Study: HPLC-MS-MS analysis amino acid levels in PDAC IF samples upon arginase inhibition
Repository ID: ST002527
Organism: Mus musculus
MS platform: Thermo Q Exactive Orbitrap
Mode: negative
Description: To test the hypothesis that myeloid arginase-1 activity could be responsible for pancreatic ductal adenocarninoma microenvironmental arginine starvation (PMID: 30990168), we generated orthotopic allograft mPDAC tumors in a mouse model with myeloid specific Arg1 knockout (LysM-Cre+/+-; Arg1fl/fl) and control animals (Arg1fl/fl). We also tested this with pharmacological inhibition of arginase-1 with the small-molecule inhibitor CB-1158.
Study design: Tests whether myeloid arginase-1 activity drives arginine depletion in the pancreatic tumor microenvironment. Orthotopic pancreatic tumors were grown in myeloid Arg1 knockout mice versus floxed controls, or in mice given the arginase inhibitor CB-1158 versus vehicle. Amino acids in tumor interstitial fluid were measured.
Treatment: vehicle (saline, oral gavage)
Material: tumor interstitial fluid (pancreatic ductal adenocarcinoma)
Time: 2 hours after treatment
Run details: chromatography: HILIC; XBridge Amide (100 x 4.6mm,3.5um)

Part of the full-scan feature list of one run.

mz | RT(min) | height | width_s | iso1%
167.8370 | 5.53 | 2.6e4 | 9 | -
361.2051 | 5.53 | 2.5e4 | 7 | -
125.0247 | 5.53 | 2.4e4 | 6 | -
92.9281 | 5.55 | 1.9e5 | 10 | -
94.9251 | 5.55 | 1.2e5 | 12 | -
474.2647 | 5.55 | 8.1e4 | 14 | -
141.0115 | 5.55 | 7.4e4 | 25 | -
110.8991 | 5.55 | 6.4e4 | 17 | -
240.1009 | 5.55 | 5.6e4 | 10 | -
204.1242 | 5.55 | 4.6e4 | 10 | -
156.9854 | 5.55 | 4.5e4 | 10 | -
115.0072 | 5.55 | 3.5e4 | 10 | -
169.8342 | 5.55 | 2.8e4 | 12 | -
135.9452 | 5.55 | 2.1e4 | 10 | -
140.9554 | 5.55 | 2.1e4 | 16 | -
208.9348 | 5.58 | 2.1e5 | 14 | -
197.0432 | 5.58 | 1.5e5 | 12 | -
307.0702 | 5.58 | 4.7e4 | 6 | -
119.9470 | 5.58 | 4.5e4 | 16 | -
391.9780 | 5.58 | 4.4e4 | 23 | -
172.9991 | 5.58 | 4.4e4 | 7 | -
194.9060 | 5.58 | 3.7e4 | 13 | -
188.9729 | 5.58 | 3.6e4 | 9 | -
171.8745 | 5.58 | 2.7e4 | 26 | -
122.0725 | 5.58 | 2.7e4 | 48 | -
213.0173 | 5.60 | 1.2e5 | 16 | -
210.9318 | 5.60 | 8.7e4 | 14 | -
116.0517 | 5.60 | 8.6e4 | 25 | -
321.1016 | 5.60 | 7.4e4 | 13 | -
253.0752 | 5.60 | 6.4e4 | 16 | -
132.9546 | 5.60 | 4.9e4 | 23 | -
191.1079 | 5.60 | 4.7e4 | 38 | -
210.9904 | 5.60 | 4.2e4 | 22 | -
192.9909 | 5.60 | 3.9e4 | 13 | -
172.0618 | 5.60 | 3.7e4 | 17 | -
245.1184 | 5.60 | 3.5e4 | 9 | -
357.1747 | 5.60 | 3.2e4 | 9 | -
71.0504 | 5.60 | 2.9e4 | 13 | -
286.9120 | 5.60 | 2.9e4 | 7 | -
337.0878 | 5.60 | 2.8e4 | 10 | -
150.0563 | 5.60 | 2.6e4 | 17 | -
420.3316 | 5.60 | 2.3e4 | 16 | -
125.0305 | 5.62 | 6.9e4 | 7 | -
117.9969 | 5.62 | 6.8e4 | 13 | -
125.0419 | 5.62 | 4.0e4 | 15 | -
120.0568 | 5.62 | 3.1e4 | 25 | -
309.2072 | 5.62 | 2.3e4 | 7 | -
180.0418 | 5.62 | 1.8e4 | 9 | -
203.0231 | 5.62 | 1.8e4 | 19 | -
136.9915 | 5.65 | 7.4e5 | 15 | 4
242.1763 | 5.65 | 4.0e5 | 10 | 15
454.2928 | 5.65 | 2.2e5 | 10 | 25
401.2414 | 5.65 | 1.2e5 | 10 | -
108.9020 | 5.65 | 9.5e4 | 16 | -
126.0329 | 5.65 | 8.0e4 | 10 | -
233.0223 | 5.65 | 6.6e4 | 10 | -
87.0454 | 5.65 | 5.4e4 | 26 | -
278.1529 | 5.65 | 5.0e4 | 12 | -
250.9819 | 5.65 | 4.5e4 | 13 | -
207.0390 | 5.65 | 4.5e4 | 10 | -
398.0320 | 5.65 | 3.7e4 | 49 | -
314.9803 | 5.65 | 3.7e4 | 17 | -
208.9946 | 5.65 | 2.9e4 | 23 | -
119.0306 | 5.65 | 2.5e4 | 32 | -
66.0116 | 5.65 | 2.4e4 | 29 | -
91.0303 | 5.67 | 3.1e5 | 82 | -
398.2668 | 5.67 | 2.7e5 | 12 | 17
391.2859 | 5.67 | 2.4e5 | 12 | 27
451.3071 | 5.67 | 1.4e5 | 22 | 27
309.0616 | 5.67 | 1.3e5 | 12 | -
175.0978 | 5.67 | 1.2e5 | 20 | -
335.0908 | 5.67 | 8.8e4 | 17 | -
109.0408 | 5.67 | 8.6e4 | 29 | -
125.9003 | 5.67 | 8.0e4 | 32 | -
259.0226 | 5.67 | 7.2e4 | 25 | -
332.0594 | 5.67 | 6.6e4 | 12 | -
217.0482 | 5.67 | 6.3e4 | 12 | -
286.0489 | 5.67 | 5.7e4 | 9 | -
356.1041 | 5.67 | 5.3e4 | 10 | -
311.2959 | 5.67 | 4.2e4 | 45 | -
307.0672 | 5.67 | 3.7e4 | 7 | -
228.0000 | 5.67 | 3.4e4 | 27 | -
223.0130 | 5.67 | 3.3e4 | 9 | -
277.0073 | 5.67 | 3.3e4 | 20 | -
127.8975 | 5.67 | 3.2e4 | 33 | -
287.0023 | 5.67 | 3.0e4 | 15 | -
299.1138 | 5.67 | 3.0e4 | 15 | -
347.0260 | 5.67 | 2.9e4 | 13 | -
261.0195 | 5.67 | 2.6e4 | 20 | -
93.0094 | 5.67 | 2.2e4 | 9 | -
255.2470 | 5.67 | 2.1e4 | 19 | -
145.0872 | 5.70 | 2.4e5 | 16 | -
420.1696 | 5.70 | 6.0e4 | 10 | -
418.1718 | 5.70 | 5.7e4 | 9 | -
173.0821 | 5.70 | 3.8e4 | 59 | -
271.0408 | 5.70 | 2.5e4 | 12 | -
235.0347 | 5.70 | 2.1e4 | 17 | -
464.3153 | 5.72 | 5.0e5 | 9 | 24
297.0609 | 5.72 | 8.3e4 | 12 | -
135.0411 | 5.72 | 2.8e4 | 10 | -
114.9208 | 5.72 | 2.1e4 | 12 | -
197.0318 | 5.75 | 6.0e5 | 26 | 5
465.2863 | 5.75 | 3.9e5 | 12 | 26
329.2337 | 5.75 | 9.8e4 | 16 | -
115.0038 | 5.75 | 9.5e4 | 19 | -
419.2212 | 5.75 | 9.5e4 | 12 | -
405.2655 | 5.75 | 5.9e4 | 13 | -
405.2058 | 5.75 | 5.6e4 | 30 | -
220.0384 | 5.75 | 5.4e4 | 22 | -
441.2418 | 5.75 | 5.1e4 | 12 | -
208.9778 | 5.75 | 3.1e4 | 29 | -
255.0279 | 5.75 | 2.9e4 | 33 | -
213.1133 | 5.75 | 2.6e4 | 13 | -
385.1728 | 5.75 | 2.6e4 | 13 | -
215.0927 | 5.75 | 2.4e4 | 14 | -
213.0122 | 5.77 | 3.9e4 | 10 | -
223.1705 | 5.77 | 3.1e4 | 33 | -
273.0384 | 5.77 | 2.9e4 | 27 | -
192.0232 | 5.77 | 2.4e4 | 16 | -
399.0071 | 5.77 | 2.4e4 | 12 | -
211.0012 | 5.77 | 2.3e4 | 9 | -
311.2231 | 5.79 | 3.7e5 | 14 | 18
462.2994 | 5.79 | 3.3e5 | 10 | 26
333.1196 | 5.79 | 1.6e5 | 10 | -
186.0563 | 5.79 | 1.1e5 | 13 | -
142.0149 | 5.79 | 2.6e4 | 17 | -
129.0307 | 5.79 | 2.2e4 | 6 | -
197.0225 | 5.82 | 3.1e5 | 14 | -
161.0457 | 5.82 | 1.9e5 | 49 | -
460.2840 | 5.82 | 1.1e5 | 7 | -
199.0194 | 5.82 | 9.1e4 | 13 | -
357.1308 | 5.82 | 6.0e4 | 12 | -
187.0614 | 5.82 | 4.1e4 | 20 | -
186.0774 | 5.82 | 3.4e4 | 42 | -
117.0460 | 5.82 | 3.2e4 | 14 | -
143.0545 | 5.82 | 2.1e4 | 13 | -
263.0410 | 5.84 | 1.3e5 | 12 | -
210.1038 | 5.84 | 5.3e4 | 10 | -
147.0452 | 5.84 | 4.0e4 | 13 | -
145.0144 | 5.84 | 2.5e4 | 20 | -
200.1294 | 5.87 | 3.3e5 | 10 | -
291.0360 | 5.87 | 6.6e4 | 13 | -
295.0525 | 5.87 | 4.2e4 | 12 | -
189.1135 | 5.87 | 2.9e4 | 12 | -
193.0719 | 5.87 | 2.7e4 | 13 | -
317.0996 | 5.87 | 2.4e4 | 7 | -
239.1291 | 5.87 | 2.2e4 | 17 | -
478.2947 | 5.89 | 3.7e5 | 7 | 29
211.1341 | 5.89 | 1.5e5 | 11 | -
293.0547 | 5.89 | 1.4e5 | 13 | -
147.0664 | 5.89 | 9.7e4 | 16 | -
339.0725 | 5.89 | 8.2e4 | 9 | -
221.0669 | 5.89 | 8.0e4 | 24 | -
320.1750 | 5.89 | 7.3e4 | 9 | -
407.1469 | 5.89 | 7.3e4 | 6 | -
341.1148 | 5.89 | 6.8e4 | 6 | -
359.1096 | 5.89 | 6.7e4 | 9 | -
331.1152 | 5.89 | 6.2e4 | 11 | -
300.2003 | 5.89 | 4.8e4 | 6 | -
306.1593 | 5.89 | 4.5e4 | 7 | -
83.0142 | 5.89 | 4.4e4 | 24 | -
220.0615 | 5.89 | 3.8e4 | 17 | -
159.0301 | 5.89 | 3.2e4 | 30 | -
196.9946 | 5.89 | 3.1e4 | 19 | -
99.0451 | 5.89 | 3.0e4 | 33 | -
173.0457 | 5.89 | 2.7e4 | 26 | -
299.2595 | 5.89 | 2.0e4 | 11 | -
476.2789 | 5.91 | 3.7e5 | 9 | 25
369.2290 | 5.91 | 2.6e5 | 19 | 24
207.0512 | 5.91 | 1.0e5 | 22 | -
298.1849 | 5.91 | 8.7e4 | 7 | -
178.0671 | 5.91 | 7.8e4 | 23 | -
185.0750 | 5.91 | 7.5e4 | 13 | -
466.3312 | 5.91 | 7.1e4 | 6 | -
149.0246 | 5.91 | 6.2e4 | 14 | -
257.0783 | 5.91 | 5.1e4 | 13 | -
187.0283 | 5.91 | 4.7e4 | 10 | -
434.2670 | 5.91 | 4.0e4 | 42 | -
271.2279 | 5.91 | 3.6e4 | 13 | -
200.0026 | 5.91 | 3.3e4 | 10 | -
199.1341 | 5.91 | 3.0e4 | 19 | -
452.2790 | 5.94 | 5.4e5 | 9 | 24
179.0351 | 5.94 | 1.1e5 | 11 | -
161.0094 | 5.94 | 4.2e4 | 20 | -
157.0871 | 5.96 | 2.9e5 | 13 | -
353.2339 | 5.96 | 2.8e5 | 10 | 26
198.1138 | 5.96 | 2.5e5 | 10 | -
189.0043 | 5.96 | 1.3e5 | 13 | -
151.0515 | 5.96 | 1.3e5 | 11 | -
211.0726 | 5.96 | 1.0e5 | 10 | -
287.0887 | 5.96 | 8.4e4 | 13 | -
141.0112 | 5.96 | 7.4e4 | 20 | -
438.2999 | 5.96 | 6.7e4 | 6 | -
156.9842 | 5.96 | 6.3e4 | 36 | -
371.1574 | 5.96 | 4.7e4 | 27 | -
415.1406 | 5.96 | 4.1e4 | 7 | -
391.2977 | 5.96 | 2.1e4 | 19 | -
126.9051 | 5.98 | 6.8e5 | 14 | -
303.2333 | 5.98 | 5.5e5 | 14 | 18
135.0123 | 5.98 | 3.6e5 | 6 | -
304.0790 | 5.98 | 3.0e5 | 9 | -
365.2468 | 5.98 | 1.5e5 | 6 | -
437.2280 | 5.98 | 1.4e5 | 9 | -
261.1378 | 5.98 | 1.3e5 | 10 | -
439.2258 | 5.98 | 1.3e5 | 9 | -
229.1446 | 5.98 | 1.3e5 | 7 | -
111.0152 | 5.98 | 1.3e5 | 9 | -
151.0402 | 5.98 | 1.1e5 | 14 | -
185.0820 | 5.98 | 9.9e4 | 14 | -
311.1691 | 5.98 | 9.0e4 | 7 | -
327.2333 | 5.98 | 8.8e4 | 11 | -
110.8990 | 5.98 | 8.8e4 | 7 | -
325.1848 | 5.98 | 8.6e4 | 6 | -
357.1417 | 5.98 | 7.6e4 | 13 | -
156.9845 | 5.98 | 6.1e4 | 24 | -
417.3519 | 5.98 | 5.8e4 | 40 | -
125.9001 | 5.98 | 5.7e4 | 22 | -
199.0977 | 5.98 | 5.7e4 | 22 | -
295.0455 | 5.98 | 5.7e4 | 9 | -
182.0461 | 5.98 | 5.2e4 | 17 | -
331.2647 | 5.98 | 5.2e4 | 19 | -
417.2937 | 5.98 | 5.2e4 | 10 | -
305.2488 | 5.98 | 4.1e4 | 69 | -
123.0565 | 5.98 | 3.5e4 | 39 | -
203.0331 | 5.98 | 3.4e4 | 7 | -
114.9861 | 5.98 | 3.3e4 | 6 | -
228.1606 | 5.98 | 3.3e4 | 9 | -
417.2994 | 5.98 | 3.2e4 | 16 | -
347.0264 | 5.98 | 2.9e4 | 12 | -
148.0617 | 5.98 | 2.5e4 | 29 | -
315.2545 | 5.98 | 2.3e4 | 23 | -
295.2283 | 5.98 | 2.3e4 | 10 | -
353.1109 | 6.01 | 9.8e4 | 7 | -
309.2075 | 6.01 | 8.4e4 | 14 | -
143.9916 | 6.01 | 4.3e4 | 13 | -
211.8272 | 6.03 | 7.2e4 | 22 | -
297.2074 | 6.03 | 6.6e4 | 13 | -
113.0356 | 6.03 | 4.0e4 | 14 | -
377.2706 | 6.03 | 3.2e4 | 10 | -
445.1874 | 6.03 | 3.1e4 | 38 | -
112.0171 | 6.06 | 3.0e5 | 10 | -
193.0232 | 6.06 | 2.1e5 | 10 | -
146.9968 | 6.06 | 1.7e5 | 10 | -
208.9962 | 6.06 | 1.4e5 | 12 | -
285.0366 | 6.06 | 7.7e4 | 16 | -
215.8249 | 6.06 | 7.3e4 | 17 | -
91.0555 | 6.06 | 6.5e4 | 10 | -
168.9787 | 6.06 | 6.4e4 | 10 | -
184.9527 | 6.06 | 6.2e4 | 10 | -
245.0297 | 6.06 | 2.4e4 | 9 | -
192.9443 | 6.08 | 2.7e5 | 9 | -
190.9463 | 6.08 | 2.3e5 | 9 | -
213.8259 | 6.08 | 9.5e4 | 20 | -
273.0534 | 6.08 | 8.1e4 | 7 | -
148.9938 | 6.08 | 6.4e4 | 10 | -
269.0096 | 6.08 | 6.0e4 | 6 | -
264.7423 | 6.08 | 4.6e4 | 12 | -
254.9474 | 6.08 | 3.8e4 | 6 | -
156.8467 | 6.08 | 3.6e4 | 10 | -
279.9463 | 6.08 | 2.9e4 | 10 | -
169.8498 | 6.11 | 1.4e5 | 13 | -
138.8756 | 6.11 | 1.2e5 | 10 | -
136.8777 | 6.11 | 1.2e5 | 10 | -
182.8251 | 6.11 | 1.1e5 | 9 | -
154.8495 | 6.11 | 1.0e5 | 13 | -
167.8517 | 6.11 | 1.0e5 | 16 | -
101.0608 | 6.11 | 9.5e4 | 19 | -
152.8515 | 6.11 | 9.4e4 | 12 | -
162.9200 | 6.11 | 7.3e4 | 9 | -
255.9650 | 6.11 | 6.2e4 | 10 | -
160.9222 | 6.11 | 5.7e4 | 10 | -
184.8229 | 6.11 | 5.4e4 | 6 | -
220.7670 | 6.11 | 5.3e4 | 10 | -
198.7990 | 6.11 | 5.0e4 | 7 | -
171.8479 | 6.11 | 4.9e4 | 14 | -
180.8271 | 6.11 | 4.9e4 | 6 | -
284.9800 | 6.11 | 4.8e4 | 12 | -
186.1137 | 6.11 | 4.6e4 | 29 | -
254.9196 | 6.11 | 4.2e4 | 9 | -
105.9604 | 6.11 | 3.6e4 | 69 | -
270.7379 | 6.11 | 3.6e4 | 10 | -
200.7969 | 6.11 | 3.5e4 | 6 | -
281.9443 | 6.11 | 3.1e4 | 9 | -
204.0668 | 6.13 | 5.5e5 | 9 | 11
226.9562 | 6.13 | 3.3e5 | 9 | -
183.0068 | 6.13 | 3.1e5 | 36 | 11
228.9540 | 6.13 | 3.1e5 | 10 | -
254.8822 | 6.13 | 2.1e5 | 9 | -
285.2072 | 6.13 | 1.6e5 | 9 | -
271.9598 | 6.13 | 1.4e5 | 13 | -
288.0639 | 6.13 | 1.3e5 | 7 | -
216.9539 | 6.13 | 1.1e5 | 11 | -
319.0049 | 6.13 | 1.0e5 | 7 | -
266.7409 | 6.13 | 1.0e5 | 14 | -
329.1375 | 6.13 | 9.6e4 | 10 | -
111.0639 | 6.13 | 8.5e4 | 10 | -
218.0461 | 6.13 | 8.2e4 | 11 | -
297.1247 | 6.13 | 7.6e4 | 12 | -
296.9294 | 6.13 | 6.8e4 | 7 | -
253.9671 | 6.13 | 6.5e4 | 12 | -
294.9311 | 6.13 | 6.3e4 | 10 | -
275.0552 | 6.13 | 5.8e4 | 6 | -
176.8961 | 6.13 | 5.8e4 | 12 | -
178.8941 | 6.13 | 5.2e4 | 12 | -
109.0044 | 6.13 | 3.8e4 | 81 | -
80.9440 | 6.13 | 3.7e4 | 9 | -
140.9866 | 6.13 | 3.6e4 | 26 | -
150.0563 | 6.13 | 3.5e4 | 17 | -
141.0245 | 6.13 | 3.4e4 | 46 | -
155.0717 | 6.13 | 3.0e4 | 32 | -
180.0418 | 6.13 | 2.9e4 | 34 | -
83.0506 | 6.13 | 2.6e4 | 14 | -
127.0514 | 6.13 | 2.4e4 | 50 | -
168.0668 | 6.15 | 1.6e5 | 13 | -
236.0929 | 6.15 | 1.5e5 | 10 | -
174.0562 | 6.15 | 1.5e5 | 9 | -
286.0659 | 6.15 | 1.3e5 | 7 | -
269.9619 | 6.15 | 1.2e5 | 14 | -
295.1917 | 6.15 | 1.2e5 | 9 | -
173.1184 | 6.15 | 1.1e5 | 10 | -
218.9518 | 6.15 | 1.1e5 | 13 | -
222.7649 | 6.15 | 1.1e5 | 9 | -
130.0663 | 6.15 | 9.5e4 | 9 | -
242.1166 | 6.15 | 9.5e4 | 11 | -
224.7630 | 6.15 | 8.7e4 | 10 | -
176.9049 | 6.15 | 8.3e4 | 9 | -
174.9069 | 6.15 | 7.7e4 | 9 | -
285.1109 | 6.15 | 6.2e4 | 7 | -
286.9779 | 6.15 | 5.5e4 | 13 | -
253.1346 | 6.15 | 3.6e4 | 9 | -
316.9884 | 6.15 | 2.8e4 | 6 | -
467.3020 | 6.18 | 4.5e5 | 9 | 29
261.0439 | 6.18 | 4.3e5 | 4 | -
283.1916 | 6.18 | 3.1e5 | 7 | 19
449.1551 | 6.18 | 3.0e5 | 4 | -
266.1610 | 6.18 | 2.5e5 | 7 | -
136.8918 | 6.18 | 2.3e5 | 6 | -
165.0194 | 6.18 | 1.8e5 | 7 | -
142.9173 | 6.18 | 1.3e5 | 6 | -
140.9195 | 6.18 | 1.3e5 | 6 | -
180.8423 | 6.18 | 1.1e5 | 9 | -
268.7395 | 6.18 | 1.0e5 | 14 | -
178.8443 | 6.18 | 9.3e4 | 10 | -
443.2573 | 6.18 | 7.4e4 | 10 | -
96.9697 | 6.18 | 6.2e4 | 7 | -
263.0589 | 6.18 | 6.1e4 | 13 | -
180.8132 | 6.18 | 5.9e4 | 16 | -
273.1709 | 6.18 | 5.0e4 | 7 | -
254.1036 | 6.18 | 3.9e4 | 6 | -
115.0151 | 6.18 | 3.8e4 | 7 | -
163.8405 | 6.18 | 3.2e4 | 7 | -
165.0671 | 6.18 | 3.1e4 | 16 | -
102.0309 | 6.18 | 2.8e4 | 6 | -
119.0395 | 6.18 | 2.5e4 | 34 | -
206.0825 | 6.20 | 6.5e5 | 7 | 11
405.2056 | 6.20 | 4.5e5 | 6 | 23
128.0178 | 6.20 | 3.0e5 | 9 | -
238.0722 | 6.20 | 1.8e5 | 7 | -
216.1096 | 6.20 | 1.5e5 | 7 | -
178.8155 | 6.20 | 1.5e5 | 17 | -
127.0402 | 6.20 | 1.3e5 | 50 | -
487.1485 | 6.20 | 1.1e5 | 9 | -
189.1134 | 6.20 | 1.0e5 | 7 | -
281.1759 | 6.20 | 8.7e4 | 7 | -
176.8176 | 6.20 | 8.0e4 | 16 | -
131.0214 | 6.20 | 7.7e4 | 7 | -
311.1868 | 6.20 | 6.6e4 | 7 | -
201.1133 | 6.20 | 4.1e4 | 14 | -
120.0167 | 6.20 | 4.0e4 | 52 | -
121.0394 | 6.20 | 3.6e4 | 74 | -
191.1079 | 6.20 | 2.9e4 | 10 | -
156.9375 | 6.20 | 2.3e4 | 22 | -
119.0171 | 6.23 | 6.5e5 | 55 | 5
193.0508 | 6.23 | 1.4e5 | 9 | -
203.1292 | 6.23 | 7.2e4 | 9 | -
138.9877 | 6.23 | 6.0e4 | 22 | -
269.1758 | 6.23 | 5.3e4 | 13 | -
169.9920 | 6.23 | 4.1e4 | 7 | -
126.0021 | 6.23 | 3.4e4 | 7 | -
199.0977 | 6.23 | 2.7e4 | 9 | -
180.0379 | 6.23 | 2.5e4 | 9 | -
141.0922 | 6.23 | 2.4e4 | 6 | -
87.0091 | 6.25 | 7.1e5 | 13 | -
179.0384 | 6.25 | 6.1e5 | 82 | -
290.0633 | 6.25 | 1.9e5 | 7 | -
313.1198 | 6.25 | 1.2e5 | 16 | -
245.0932 | 6.25 | 9.9e4 | 10 | -
157.0507 | 6.25 | 9.2e4 | 20 | -
298.0700 | 6.25 | 6.0e4 | 6 | -
235.0460 | 6.25 | 5.2e4 | 13 | -
112.9993 | 6.25 | 5.1e4 | 27 | -
271.1916 | 6.25 | 4.9e4 | 7 | -
106.0411 | 6.25 | 3.2e4 | 11 | -
140.9552 | 6.25 | 2.8e4 | 29 | -
140.9718 | 6.25 | 2.7e4 | 27 | -
192.0668 | 6.27 | 4.5e5 | 10 | 11
140.0104 | 6.27 | 1.3e5 | 9 | -
100.0039 | 6.27 | 1.2e5 | 47 | -
156.9978 | 6.27 | 1.0e5 | 58 | -
141.0116 | 6.27 | 8.2e4 | 29 | -
